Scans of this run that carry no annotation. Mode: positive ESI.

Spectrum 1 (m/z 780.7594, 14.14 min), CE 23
87.005 63
118.954 55
184.073 100
725.428 56

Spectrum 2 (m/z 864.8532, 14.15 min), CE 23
102.128 100
268.338 13
504.683 14
545.861 14
565.521 13
577.515 21
591.533 19
602.318 13
621.202 15

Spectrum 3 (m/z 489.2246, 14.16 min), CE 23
55.897 1
70.973 1
71.010 1
109.980 1
123.077 1
141.827 1
203.057 1
203.144 1
256.838 1
324.774 1
377.188 1
400.985 1
433.251 1
489.225 100

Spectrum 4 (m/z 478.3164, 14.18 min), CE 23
85.911 85
88.878 96
88.892 100
113.000 81
259.027 96

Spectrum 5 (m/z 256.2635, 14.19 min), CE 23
256.186 1
256.263 100

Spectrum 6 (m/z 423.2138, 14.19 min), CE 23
89.060 3
133.086 1
219.801 1
248.800 1
259.141 1
269.761 1
281.105 2
286.682 1
339.314 1
423.214 100

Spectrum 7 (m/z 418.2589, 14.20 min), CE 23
96.877 97
101.067 100
164.807 98

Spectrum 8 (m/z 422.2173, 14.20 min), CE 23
55.988 71
57.974 68
65.012 76
94.952 79
258.024 72
276.725 80
292.929 100
345.016 69
366.293 78

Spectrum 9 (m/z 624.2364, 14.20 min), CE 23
72.065 52
83.914 59
120.033 57
210.132 66
221.084 61
238.251 61
239.095 100
275.287 59
295.103 71
553.122 57

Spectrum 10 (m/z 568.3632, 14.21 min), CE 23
77.047 66
88.986 67
406.777 84
475.848 72
483.269 100
510.963 75

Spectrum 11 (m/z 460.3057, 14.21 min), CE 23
60.041 54
62.973 50
71.996 46
149.943 48
202.066 100
240.935 45

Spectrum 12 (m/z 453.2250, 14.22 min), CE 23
57.070 7
81.070 6
115.992 3
155.143 5
183.174 6
308.232 3
453.224 100

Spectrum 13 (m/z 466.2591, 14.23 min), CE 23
124.027 91
125.937 99
128.913 100

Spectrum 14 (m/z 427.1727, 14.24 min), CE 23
74.922 2
94.035 2
135.839 2
155.143 2
427.173 100

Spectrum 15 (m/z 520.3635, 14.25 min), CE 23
78.102 100
90.070 88
133.964 85
182.221 84

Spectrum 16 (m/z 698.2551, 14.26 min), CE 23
78.060 18
102.128 100
170.147 20
221.084 44
239.096 30
295.103 63
369.121 39
425.365 23
435.886 19
474.184 21
481.423 18
509.456 36
537.488 51

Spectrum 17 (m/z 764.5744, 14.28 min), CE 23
88.993 5
102.128 100
193.833 4
196.912 5
208.932 5
343.291 5
393.799 5
413.780 5
607.390 13
663.452 24
725.675 5

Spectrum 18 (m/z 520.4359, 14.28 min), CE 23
63.094 100
99.901 88
270.700 100
300.063 83
327.837 88

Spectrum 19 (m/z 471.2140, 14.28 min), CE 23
71.061 3
96.878 3
101.951 2
108.844 3
237.133 4
405.323 4
471.214 100

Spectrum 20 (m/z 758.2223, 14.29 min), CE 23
149.045 10
167.056 8
221.084 9
225.044 9
239.095 22
281.051 28
295.104 9
299.062 100
341.019 15
355.070 40
359.028 41
415.036 41
429.088 57
503.108 67

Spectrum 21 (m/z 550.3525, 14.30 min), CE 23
110.874 84
123.011 100
136.999 88
179.213 89

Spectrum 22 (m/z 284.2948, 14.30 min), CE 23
284.295 100

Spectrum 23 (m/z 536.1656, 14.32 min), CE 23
65.915 19
202.066 30
281.052 32
299.061 100
335.213 20
415.036 62
503.107 25
529.346 20

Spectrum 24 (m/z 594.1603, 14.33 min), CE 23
70.884 81
190.966 92
218.245 100
305.257 87
327.337 89
412.888 94

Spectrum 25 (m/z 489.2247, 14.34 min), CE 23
115.019 1
157.047 1
161.924 1
241.281 1
377.187 2
392.047 1
433.252 2
483.459 1
489.225 100

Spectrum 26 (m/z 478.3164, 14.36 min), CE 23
54.048 95
86.092 96
93.109 84
167.129 94
209.263 100

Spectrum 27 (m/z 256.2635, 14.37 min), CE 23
256.186 1
256.263 100

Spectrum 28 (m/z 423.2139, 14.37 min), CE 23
89.060 1
99.117 1
133.086 1
135.922 1
160.796 1
175.166 1
423.214 100

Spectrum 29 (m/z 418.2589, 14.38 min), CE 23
56.043 94
120.042 88
237.769 92
251.904 91
269.867 100
413.779 90

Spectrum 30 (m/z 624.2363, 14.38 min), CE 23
66.586 100
71.673 80
78.428 100
81.150 88
106.908 83
454.732 97

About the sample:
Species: Homo sapiens
Mass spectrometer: Thermo Orbitrap Exploris 240
Preparation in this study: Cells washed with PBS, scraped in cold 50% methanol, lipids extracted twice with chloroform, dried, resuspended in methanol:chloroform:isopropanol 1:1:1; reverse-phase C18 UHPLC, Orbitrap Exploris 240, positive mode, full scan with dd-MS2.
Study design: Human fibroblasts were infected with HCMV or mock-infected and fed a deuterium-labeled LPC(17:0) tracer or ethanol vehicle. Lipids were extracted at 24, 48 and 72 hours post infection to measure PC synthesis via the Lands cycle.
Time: 24 hours post infection
Treatment: HCMV infection (TB40/E-GFP)
Material: cultured fibroblast cells
Strain: HFF-hTERT fibroblasts
Dataset: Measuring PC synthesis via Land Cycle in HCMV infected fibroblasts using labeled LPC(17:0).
